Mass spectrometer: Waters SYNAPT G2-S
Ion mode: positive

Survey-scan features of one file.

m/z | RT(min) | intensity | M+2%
245.893 | 1.31 | 3.8e2 | -
309.179 | 1.31 | 3.1e2 | -
215.103 | 1.37 | 1.6e3 | -
185.043 | 1.37 | 1.2e3 | -
256.026 | 1.37 | 9.4e2 | -
191.941 | 1.37 | 7.8e2 | -
359.035 | 1.37 | 6.8e2 | -
209.940 | 1.37 | 3.8e2 | -
235.047 | 1.45 | 1.9e3 | -
140.083 | 1.45 | 1.6e3 | -
365.045 | 1.45 | 7.5e2 | -
133.077 | 1.45 | 5.5e2 | -
406.095 | 1.45 | 5.1e2 | -
130.967 | 1.45 | 5.1e2 | -
159.958 | 1.45 | 4.3e2 | -
114.972 | 1.45 | 3.5e2 | -
407.115 | 1.51 | 1.6e3 | -
195.912 | 1.51 | 1.6e3 | -
190.933 | 1.51 | 1.4e3 | -
181.061 | 1.51 | 1.2e3 | -
268.910 | 1.51 | 9.1e2 | -
139.989 | 1.51 | 6.6e2 | -
151.923 | 1.51 | 5.3e2 | -
167.918 | 1.51 | 5.3e2 | -
158.962 | 1.51 | 3.6e2 | -
140.071 | 1.57 | 2.1e3 | -
244.061 | 1.57 | 1.5e3 | -
126.972 | 1.57 | 6.7e2 | -
115.966 | 1.57 | 6.1e2 | -
244.088 | 1.57 | 5.7e2 | -
112.957 | 1.57 | 5.4e2 | -
208.943 | 1.57 | 4.7e2 | -
100.958 | 1.57 | 3.9e2 | -
122.025 | 1.64 | 1.6e3 | -
413.266 | 1.64 | 1.3e3 | -
180.102 | 1.70 | 1.7e3 | -
413.087 | 1.70 | 1.5e3 | -
270.096 | 1.78 | 1.2e3 | -
202.049 | 1.84 | 2.1e3 | -
210.076 | 1.84 | 1.9e3 | -
135.043 | 1.84 | 1.8e3 | -
222.112 | 1.84 | 1.7e3 | -
309.058 | 1.84 | 1.3e3 | -
126.055 | 1.84 | 1.1e3 | -
369.081 | 1.92 | 2.1e3 | -
178.087 | 1.92 | 1.9e3 | -
239.139 | 1.92 | 1.6e3 | -
145.065 | 1.92 | 1.6e3 | -
240.026 | 1.92 | 1.3e3 | -
223.059 | 1.92 | 1.2e3 | -
413.106 | 1.92 | 1.1e3 | -
216.065 | 1.98 | 2.1e3 | -
286.072 | 1.98 | 2.1e3 | -
251.139 | 1.98 | 2.0e3 | -
218.082 | 1.98 | 2.0e3 | -
366.118 | 1.98 | 1.9e3 | -
325.088 | 1.98 | 1.9e3 | -
178.123 | 1.98 | 1.5e3 | -
436.122 | 1.98 | 1.4e3 | -
269.149 | 1.98 | 1.3e3 | -
141.019 | 1.98 | 1.2e3 | -
351.070 | 1.98 | 1.2e3 | -
168.102 | 1.98 | 1.1e3 | -
148.076 | 1.98 | 1.0e3 | -
225.123 | 2.04 | 2.0e3 | -
232.096 | 2.04 | 1.9e3 | -
382.113 | 2.04 | 1.7e3 | -
371.094 | 2.04 | 1.7e3 | -
224.129 | 2.04 | 1.4e3 | -
121.065 | 2.04 | 1.4e3 | -
214.108 | 2.04 | 1.0e3 | -
211.095 | 2.12 | 2.1e3 | -
377.084 | 2.12 | 2.0e3 | -
383.095 | 2.12 | 1.9e3 | -
355.135 | 2.18 | 1.9e3 | -
241.119 | 2.18 | 1.6e3 | -
415.156 | 2.18 | 1.2e3 | -
264.086 | 2.26 | 1.7e3 | -
325.059 | 2.32 | 1.8e3 | -
353.083 | 2.32 | 1.2e3 | -
371.130 | 2.40 | 2.0e3 | -
357.115 | 2.40 | 1.9e3 | -
342.190 | 2.40 | 1.8e3 | -
247.130 | 2.40 | 1.6e3 | -
165.091 | 2.40 | 1.4e3 | -
469.203 | 2.46 | 1.7e3 | -
467.187 | 2.46 | 1.7e3 | -
429.172 | 2.46 | 1.6e3 | -
161.096 | 2.46 | 1.5e3 | -
191.143 | 2.46 | 1.4e3 | -
255.120 | 2.46 | 1.3e3 | -
318.227 | 2.46 | 1.3e3 | -
203.003 | 2.46 | 1.2e3 | -
235.059 | 2.46 | 1.0e3 | -
175.112 | 2.46 | 8.4e2 | -
259.107 | 2.46 | 8.4e2 | -
369.114 | 2.46 | 7.0e2 | -
232.028 | 2.52 | 2.1e3 | -
367.136 | 2.52 | 2.0e3 | -
209.154 | 2.52 | 2.0e3 | -
384.133 | 2.52 | 1.8e3 | -
405.172 | 2.52 | 1.6e3 | -
422.131 | 2.52 | 1.5e3 | -
291.120 | 2.52 | 1.2e3 | -
297.167 | 2.52 | 1.1e3 | -
267.156 | 2.52 | 1.1e3 | -
189.128 | 2.52 | 1.0e3 | -
221.117 | 2.52 | 6.9e2 | -
131.086 | 2.60 | 2.1e3 | -
465.172 | 2.60 | 1.8e3 | -
229.086 | 2.60 | 1.8e3 | -
263.088 | 2.60 | 1.7e3 | -
471.185 | 2.60 | 8.1e2 | -
433.110 | 2.60 | 8.0e2 | -
103.055 | 2.66 | 1.5e3 | -
268.117 | 2.66 | 1.5e3 | -
137.096 | 2.66 | 1.3e3 | -
445.168 | 2.66 | 1.2e3 | -
141.019 | 2.66 | 1.1e3 | -
307.151 | 2.66 | 9.4e2 | -
223.133 | 2.66 | 8.2e2 | -
205.122 | 2.66 | 7.6e2 | -
201.956 | 2.74 | 2.0e3 | -
245.128 | 2.74 | 2.0e3 | -
217.159 | 2.74 | 1.6e3 | -
175.075 | 2.74 | 1.3e3 | -
207.138 | 2.74 | 1.3e3 | -
145.102 | 2.74 | 1.1e3 | -
343.136 | 2.74 | 7.1e2 | -
301.074 | 2.80 | 1.6e3 | -
213.112 | 2.88 | 2.0e3 | -
315.123 | 2.88 | 1.8e3 | -
337.089 | 2.88 | 1.6e3 | -
237.148 | 2.88 | 6.4e2 | -
281.136 | 2.94 | 2.0e3 | -
251.163 | 2.94 | 1.8e3 | -
233.117 | 2.94 | 1.6e3 | -
297.129 | 2.94 | 9.7e2 | -
421.111 | 3.00 | 1.3e3 | -
263.089 | 3.08 | 2.0e3 | -
421.147 | 3.08 | 1.7e3 | -
467.155 | 3.08 | 1.2e3 | -
411.163 | 3.08 | 8.3e2 | -
243.121 | 3.14 | 1.8e3 | -
295.187 | 3.14 | 1.8e3 | -
265.142 | 3.14 | 1.6e3 | -
469.167 | 3.14 | 1.4e3 | -
245.081 | 3.14 | 1.1e3 | -
289.106 | 3.14 | 7.0e2 | -
224.030 | 3.14 | 5.4e2 | -
128.063 | 3.14 | 4.1e2 | -
187.112 | 3.22 | 1.4e3 | -
252.123 | 3.22 | 1.3e3 | -
219.138 | 3.22 | 1.2e3 | -
173.133 | 3.22 | 1.1e3 | -
159.117 | 3.22 | 9.8e2 | -
367.172 | 3.22 | 8.1e2 | -
443.191 | 3.22 | 5.3e2 | -
307.153 | 3.22 | 5.0e2 | -
146.061 | 3.27 | 1.3e3 | -
268.126 | 3.27 | 8.2e2 | -
197.129 | 3.35 | 2.0e3 | -
233.152 | 3.41 | 1.4e3 | -
229.141 | 3.41 | 1.1e3 | -
261.111 | 3.41 | 6.4e2 | -
152.986 | 3.41 | 4.4e2 | -
124.956 | 3.41 | 2.5e2 | -
239.126 | 3.47 | 1.9e3 | -
181.086 | 3.47 | 1.3e3 | -
125.097 | 3.47 | 7.8e2 | -
467.182 | 3.47 | 5.4e2 | -
263.100 | 3.47 | 3.2e2 | -
153.127 | 3.47 | 2.6e2 | -
191.107 | 3.55 | 1.5e3 | -
151.112 | 3.55 | 1.5e3 | -
291.156 | 3.55 | 1.1e3 | -
117.071 | 3.55 | 1.0e3 | -
173.097 | 3.55 | 8.1e2 | -
214.986 | 3.55 | 5.1e2 | -
101.940 | 3.55 | 4.7e2 | -
241.074 | 3.55 | 4.6e2 | -
188.938 | 3.55 | 3.6e2 | -
195.101 | 3.61 | 1.1e3 | -
279.118 | 3.61 | 7.1e2 | -
259.096 | 3.61 | 5.0e2 | -
331.173 | 3.61 | 4.0e2 | -
173.079 | 3.69 | 1.5e3 | -
377.084 | 3.69 | 1.3e3 | -
401.141 | 3.69 | 1.2e3 | -
309.938 | 3.69 | 6.0e2 | -
179.918 | 3.69 | 4.5e2 | -
381.113 | 3.74 | 3.7e2 | -
233.118 | 3.82 | 1.9e3 | -
355.172 | 3.82 | 1.6e3 | -
137.060 | 3.82 | 1.3e3 | -
405.113 | 3.82 | 1.1e3 | -
199.182 | 3.82 | 9.4e2 | -
237.148 | 3.82 | 5.4e2 | -
325.056 | 3.82 | 5.4e2 | -
221.153 | 3.82 | 2.8e2 | -
407.133 | 3.88 | 2.0e3 | -
443.153 | 3.88 | 1.7e3 | -
231.137 | 3.88 | 1.7e3 | -
397.146 | 3.88 | 1.6e3 | -
173.133 | 3.88 | 1.6e3 | -
263.126 | 3.88 | 9.2e2 | -
135.081 | 3.88 | 8.9e2 | -
209.154 | 3.88 | 7.6e2 | -
215.014 | 3.88 | 3.0e2 | -
217.031 | 3.94 | 1.8e3 | -
195.088 | 3.94 | 3.7e2 | -
156.890 | 3.94 | 3.7e2 | -
471.182 | 4.02 | 9.7e2 | -
125.987 | 4.02 | 9.1e2 | -
205.086 | 4.02 | 7.8e2 | -
523.252 | 4.08 | 6.7e2 | -
333.130 | 4.15 | 1.8e3 | -
435.128 | 4.15 | 1.7e3 | -
281.100 | 4.15 | 1.2e3 | -
235.094 | 4.15 | 1.1e3 | -
193.132 | 4.15 | 5.4e2 | -
221.114 | 4.15 | 5.2e2 | -
249.111 | 4.21 | 1.1e3 | -
303.195 | 4.29 | 2.1e3 | -
231.137 | 4.29 | 2.0e3 | -
229.122 | 4.29 | 1.5e3 | -
219.137 | 4.29 | 1.1e3 | -
163.112 | 4.29 | 1.1e3 | -
203.107 | 4.29 | 1.0e3 | -
123.081 | 4.29 | 1.0e3 | -
354.229 | 4.29 | 1.0e3 | -
141.019 | 4.29 | 8.3e2 | -
205.122 | 4.29 | 7.9e2 | -
128.063 | 4.29 | 6.5e2 | -
415.146 | 4.29 | 6.1e2 | -
189.128 | 4.29 | 5.6e2 | -
303.074 | 4.29 | 5.1e2 | -
132.081 | 4.35 | 1.9e3 | -
385.146 | 4.35 | 1.8e3 | -
180.102 | 4.35 | 1.5e3 | -
209.115 | 4.35 | 1.5e3 | -
253.155 | 4.35 | 1.5e3 | -
371.202 | 4.35 | 1.5e3 | -
195.138 | 4.35 | 1.4e3 | -
469.204 | 4.35 | 1.3e3 | -
141.959 | 4.35 | 9.5e2 | -
339.178 | 4.35 | 7.9e2 | -
173.096 | 4.35 | 4.8e2 | -
120.081 | 4.35 | 4.5e2 | -
236.168 | 4.35 | 4.3e2 | -
109.102 | 4.41 | 1.4e3 | -
350.116 | 4.41 | 8.9e2 | -
393.149 | 4.41 | 4.5e2 | -
523.273 | 4.41 | 3.1e2 | -
301.162 | 4.49 | 2.0e3 | -
163.076 | 4.49 | 1.4e3 | -
309.168 | 4.49 | 8.9e2 | -
157.102 | 4.49 | 7.8e2 | -
124.957 | 4.49 | 3.8e2 | -
161.133 | 4.49 | 3.3e2 | -
175.112 | 4.54 | 1.7e3 | -
123.117 | 4.54 | 6.4e2 | -
250.900 | 4.62 | 1.2e3 | -
297.167 | 4.62 | 1.2e3 | -
247.096 | 4.62 | 7.7e2 | -
301.076 | 4.62 | 7.2e2 | -
111.969 | 4.62 | 4.3e2 | -
413.176 | 4.62 | 3.7e2 | -
116.951 | 4.62 | 2.2e2 | -
259.096 | 4.68 | 2.0e3 | -
411.197 | 4.68 | 2.0e3 | -
235.132 | 4.68 | 1.6e3 | -
273.109 | 4.68 | 1.3e3 | -
373.147 | 4.76 | 1.9e3 | -
191.143 | 4.76 | 1.8e3 | -
136.932 | 4.76 | 1.0e3 | -
209.154 | 4.76 | 6.3e2 | -
221.117 | 4.76 | 4.8e2 | -
152.986 | 4.76 | 4.7e2 | -
196.977 | 4.76 | 3.7e2 | -
110.010 | 4.76 | 2.9e2 | -
173.982 | 4.76 | 2.6e2 | -
221.160 | 4.76 | 2.5e2 | -
245.894 | 4.82 | 2.1e3 | -
413.142 | 4.82 | 1.5e3 | -
457.203 | 4.82 | 1.2e3 | -
219.138 | 4.82 | 1.1e3 | -
158.962 | 4.82 | 1.0e3 | -
217.122 | 4.82 | 6.3e2 | -
223.907 | 4.82 | 5.2e2 | -
545.285 | 4.82 | 5.0e2 | -
251.902 | 4.82 | 2.9e2 | -
341.032 | 4.82 | 2.6e2 | -
208.944 | 4.87 | 1.9e3 | -
227.884 | 4.87 | 5.1e2 | -
290.859 | 4.87 | 4.8e2 | -
301.072 | 4.87 | 4.7e2 | -
101.941 | 4.87 | 4.5e2 | -
222.959 | 4.87 | 4.4e2 | -
197.915 | 4.87 | 3.9e2 | -
207.110 | 4.87 | 3.8e2 | -
129.070 | 4.87 | 3.4e2 | -
270.909 | 4.87 | 3.4e2 | -
192.931 | 4.87 | 3.0e2 | -
116.975 | 4.87 | 2.7e2 | -
135.081 | 4.95 | 2.0e3 | -
371.204 | 4.95 | 2.0e3 | -
501.099 | 4.95 | 1.9e3 | -
309.937 | 4.95 | 7.0e2 | -
293.035 | 4.95 | 3.9e2 | -
246.894 | 4.95 | 3.9e2 | -
247.883 | 4.95 | 2.4e2 | -
289.102 | 5.01 | 1.6e3 | -
159.957 | 5.01 | 9.4e2 | -
229.140 | 5.01 | 6.9e2 | -
309.183 | 5.01 | 5.7e2 | -
184.885 | 5.01 | 5.2e2 | -
237.935 | 5.01 | 4.9e2 | -
163.112 | 5.01 | 4.4e2 | -
103.957 | 5.01 | 2.9e2 | -
191.941 | 5.09 | 1.9e3 | -
236.938 | 5.09 | 1.5e3 | -
167.917 | 5.09 | 1.5e3 | -
151.923 | 5.09 | 1.4e3 | -
192.949 | 5.09 | 1.3e3 | -
209.940 | 5.09 | 1.2e3 | -
209.928 | 5.09 | 1.0e3 | -
117.935 | 5.09 | 9.9e2 | -
114.972 | 5.09 | 9.4e2 | -
286.920 | 5.09 | 9.3e2 | -
287.917 | 5.09 | 6.0e2 | -
149.907 | 5.09 | 4.5e2 | -
193.917 | 5.09 | 4.4e2 | -
150.915 | 5.09 | 4.2e2 | -
178.123 | 5.09 | 3.9e2 | -
413.179 | 5.09 | 3.8e2 | -
282.222 | 5.09 | 3.6e2 | -
173.932 | 5.09 | 2.5e2 | -
305.148 | 5.15 | 6.9e2 | -
214.917 | 5.15 | 5.9e2 | -
263.900 | 5.15 | 3.1e2 | -
195.931 | 5.15 | 2.6e2 | -
143.960 | 5.15 | 2.6e2 | -
179.070 | 5.23 | 1.5e3 | -
113.940 | 5.23 | 1.2e3 | -
147.044 | 5.23 | 1.2e3 | -
141.019 | 5.23 | 7.6e2 | -
191.070 | 5.23 | 5.9e2 | -
167.976 | 5.23 | 5.4e2 | -
247.108 | 5.23 | 4.7e2 | -
175.112 | 5.23 | 3.0e2 | -
126.972 | 5.28 | 2.0e3 | -
149.060 | 5.28 | 2.0e3 | -
105.070 | 5.28 | 1.7e3 | -
308.033 | 5.28 | 1.4e3 | -
154.966 | 5.28 | 1.4e3 | -
110.976 | 5.28 | 1.3e3 | -
131.050 | 5.28 | 1.2e3 | -
107.050 | 5.28 | 1.0e3 | -
215.108 | 5.28 | 5.7e2 | -
103.055 | 5.28 | 5.4e2 | -
407.130 | 5.28 | 5.0e2 | -
167.037 | 5.28 | 3.6e2 | -
328.211 | 5.34 | 1.8e3 | -
203.107 | 5.34 | 1.4e3 | -
239.059 | 5.34 | 1.1e3 | -
175.075 | 5.34 | 1.1e3 | -
142.967 | 5.34 | 1.0e3 | -
153.022 | 5.34 | 5.1e2 | -
213.922 | 5.34 | 3.8e2 | -
225.146 | 5.34 | 3.6e2 | -
195.089 | 5.34 | 3.4e2 | -
201.887 | 5.34 | 3.1e2 | -
528.070 | 5.42 | 2.1e3 | -
254.024 | 5.42 | 9.7e2 | -
191.931 | 5.42 | 5.6e2 | -
159.080 | 5.42 | 3.1e2 | -
115.055 | 5.48 | 1.8e3 | -
130.967 | 5.48 | 1.5e3 | -
112.956 | 5.48 | 1.4e3 | -
291.121 | 5.48 | 4.6e2 | -
218.928 | 5.56 | 1.6e3 | -
181.933 | 5.56 | 1.1e3 | -
227.127 | 5.56 | 7.3e2 | -
179.917 | 5.56 | 4.9e2 | -
232.985 | 5.56 | 2.7e2 | -
247.096 | 5.61 | 8.4e2 | -
269.911 | 5.61 | 7.1e2 | -
196.913 | 5.61 | 5.6e2 | -
481.201 | 5.61 | 2.5e2 | -
465.171 | 5.69 | 4.8e2 | -
345.188 | 5.75 | 1.5e3 | -
589.311 | 5.75 | 1.1e3 | -
483.151 | 5.75 | 5.2e2 | -
149.060 | 5.81 | 1.5e3 | -
193.131 | 5.81 | 4.7e2 | -
439.156 | 5.81 | 4.4e2 | -
117.071 | 5.89 | 1.8e3 | -
141.070 | 5.89 | 1.7e3 | -
341.121 | 5.89 | 1.6e3 | -
